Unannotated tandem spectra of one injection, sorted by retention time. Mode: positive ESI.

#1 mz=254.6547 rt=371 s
- Strong (over 20%): 91.0602,93.0755,95.0914,105.0751,107.0913,109.1065,119.0901,130.0511,143.0598,170.0825,193.0439,203.0628,217.0795,225.1366

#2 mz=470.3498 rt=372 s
- Strong (over 20%): 85.0346,277.2201,470.3498
- Medium (5 to 20%): 95.0906,109.1069,121.1060,135.1211,144.1071,147.1217,149.1373,161.1367,278.2218,361.2402,379.2504

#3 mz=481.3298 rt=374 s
- Strong (over 20%): 481.3303
- Medium (5 to 20%): 149.1007,306.2826,397.2740,437.2660
- Weak (up to 5%): 184.0776,211.1342,307.2870,313.2179,341.2087,398.2758,432.2507,449.2601,450.2629

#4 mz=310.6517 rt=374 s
- Strong (over 20%): 123.0487,220.0315,222.0478,230.0156,238.0418,240.0579,248.0267,266.0369
- Medium (5 to 20%): 107.0922,159.1218,186.0265,202.0217,204.0369,284.0478

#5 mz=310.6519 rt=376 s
- Strong (over 20%): 220.0318,222.0482,238.0420,240.0587,248.0265,266.0374
- Medium (5 to 20%): 123.0489,145.1058,159.1224,186.0269,202.0220,204.0384,230.0169,284.0477

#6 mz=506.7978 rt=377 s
- Strong (over 20%): 151.0808,230.0146,248.0260,266.0376,355.2655,356.2694,357.2822,447.2440,449.2627
- Medium (5 to 20%): 147.1236,161.1382,284.0482,431.2498,465.2526

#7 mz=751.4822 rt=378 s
- Strong (over 20%): 751.4821
- Medium (5 to 20%): 679.4606
- Weak (up to 5%): 131.0763,137.0642,680.4617,681.4637

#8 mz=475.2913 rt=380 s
- Strong (over 20%): 149.0996,431.2484,439.2767,449.2585,475.2899
- Medium (5 to 20%): 131.0770,133.1067,189.1319,201.1027,413.2404,439.7845,450.2617,467.2705,473.3233

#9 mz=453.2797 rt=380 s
- Strong (over 20%): 453.2789
- Medium (5 to 20%): 95.0920,100.0818,135.1218,149.1001,161.1382,201.1003,259.1397,357.2851,415.2832,417.2695,449.2607,450.4069,451.4164

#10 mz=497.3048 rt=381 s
- Strong (over 20%): 461.2932,495.3071,497.3062
- Medium (5 to 20%): 131.0748,333.2416,461.7955
- Weak (up to 5%): 121.1067,184.0790,201.1004,230.1212,367.2181,449.2627,462.2971,479.3147

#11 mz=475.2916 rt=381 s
- Strong (over 20%): 431.2485,449.2610,475.2914
- Medium (5 to 20%): 131.0741,149.1020,201.1017,230.1217,306.2838,413.2381,439.2775,439.7821,450.2598,467.2708,473.3206

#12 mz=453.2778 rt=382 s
- Strong (over 20%): 453.2773
- Medium (5 to 20%): 95.0908,100.0813,117.0964,135.1225,149.1022,161.1385,357.2843,415.2823,417.2664,431.2482,449.2559,450.4077,451.4076

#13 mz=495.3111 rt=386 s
- Strong (over 20%): 495.3103
- Medium (5 to 20%): 184.0784,222.1317,327.1996,411.2542,449.2625,461.2910,493.2934
- Weak (up to 5%): 107.0927,165.0947,333.2420,335.2130,355.1853,367.2190

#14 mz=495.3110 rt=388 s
- Strong (over 20%): 222.1311,495.3088
- Medium (5 to 20%): 130.0701,188.1474,223.1326,258.1243,333.2480,335.2163,357.2839,411.2557,431.2516,449.2638,461.2878,493.3017

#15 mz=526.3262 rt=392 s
- Strong (over 20%): 490.3145,490.8163,526.3248
- Medium (5 to 20%): 131.0751,491.3189
- Weak (up to 5%): 103.0809,142.0313,165.0947,181.0864,194.1106,201.1000,230.1211,259.1439,385.2224

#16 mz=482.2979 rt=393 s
- Strong (over 20%): 446.2870,482.2986
- Medium (5 to 20%): 131.0759,149.0996,201.1017,446.7901,447.2895,479.2727
- Weak (up to 5%): 189.1298,230.1231,308.2984,411.3238,464.2839,480.2838

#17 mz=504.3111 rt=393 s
- Strong (over 20%): 468.3011,504.3119
- Medium (5 to 20%): 131.0758,201.0988,230.1208,468.8027,469.3055,501.3551,502.3614
- Weak (up to 5%): 117.0955,174.0934,194.1108,259.1404,327.1842

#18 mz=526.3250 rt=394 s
- Strong (over 20%): 490.3151,526.3256
- Medium (5 to 20%): 131.0757,490.8185,491.3155
- Weak (up to 5%): 103.0811,117.0954,132.0804,133.0896,165.0948,181.0877,201.0999,230.1180,259.1420

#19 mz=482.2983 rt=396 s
- Strong (over 20%): 482.2983
- Medium (5 to 20%): 446.2882,446.7921
- Weak (up to 5%): 117.0971,131.0744,149.1019,201.1012,308.2986,333.2406,397.2820,453.2923,453.7979,479.2797,480.2927

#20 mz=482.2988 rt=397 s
- Strong (over 20%): 482.2992
- Weak (up to 5%): 117.0970,131.0745,149.1010,151.0824,201.0995,308.2983,333.2408,419.2314,446.2894,446.7990,447.2907,453.8002,479.2798

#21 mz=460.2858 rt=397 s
- Strong (over 20%): 149.1010,151.0800,460.2843
- Medium (5 to 20%): 109.1070,121.1064,133.1070,135.1217,147.1211,152.0835,161.1371,165.0954,189.1311,191.1108,205.1276

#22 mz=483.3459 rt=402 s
- Strong (over 20%): 483.3459
- Medium (5 to 20%): 481.3308
- Weak (up to 5%): 109.1055,126.0269,159.1207,232.1540,333.2445,365.3260,397.2776,446.2843,464.2901,480.2737,481.2307,481.2939

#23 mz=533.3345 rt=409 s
- Strong (over 20%): 497.3246,533.3332
- Medium (5 to 20%): 131.0756,497.8234
- Weak (up to 5%): 103.0804,117.0960,189.1151,201.0983,230.1225,242.2863,259.1418,498.3239,498.8274,531.3315

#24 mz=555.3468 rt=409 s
- Strong (over 20%): 555.3460
- Medium (5 to 20%): 131.0754,519.3349,519.8381
- Weak (up to 5%): 103.0818,117.0966,175.1413,230.1225,242.2889,327.1824,333.1527,449.2372,520.3404,520.8434

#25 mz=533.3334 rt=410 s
- Strong (over 20%): 533.3332
- Medium (5 to 20%): 497.3236,497.8211
- Weak (up to 5%): 103.0814,117.0953,131.0750,175.1394,201.1019,313.2013,463.2644,498.3265,504.3279,504.8324,531.3522

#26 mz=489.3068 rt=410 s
- Strong (over 20%): 487.3748,489.3071
- Medium (5 to 20%): 453.2994,486.3647
- Weak (up to 5%): 117.0955,122.0306,131.0902,149.1371,165.0944,175.1389,201.0994,375.1991,453.7918,460.3104

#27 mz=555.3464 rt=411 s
- Strong (over 20%): 555.3463
- Medium (5 to 20%): 519.3350,519.8382
- Weak (up to 5%): 117.0957,131.0750,147.1194,201.1023,259.1420,333.1589,355.2198,449.2384,520.3403,526.3476,526.8452

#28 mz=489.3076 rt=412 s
- Strong (over 20%): 489.3062
- Medium (5 to 20%): 487.3759
- Weak (up to 5%): 107.0906,117.0948,131.0753,135.1201,145.1053,165.0934,173.1375,175.1385,433.2368,453.2933,453.8000,486.3688

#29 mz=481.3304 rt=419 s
- Strong (over 20%): 481.3309
- Medium (5 to 20%): 165.0958,184.0789,317.2482,445.2784
- Weak (up to 5%): 104.1126,125.0055,149.1023,187.0403,315.2332,318.2497,343.2218,445.7770,479.3130

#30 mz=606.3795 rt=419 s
- Strong (over 20%): 570.3702,606.3791
- Medium (5 to 20%): 131.0753,570.8714,571.3712
- Weak (up to 5%): 103.0807,117.0977,132.0775,142.9434,201.1022,230.1193,259.1411,313.1563,571.8662

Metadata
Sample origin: Mus musculus
MS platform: impact
Run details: method: LC-MS C18 positive ESI, maXis Impact; time: day 21 post-infection; material: feces; extract: 50% methanol; latitude and longitude as deposited: 32.84 N, 117.26 W; treatment: Trypanosoma cruzi infection (CL+Luc); health: Chagas disease (infected); infection phase: post
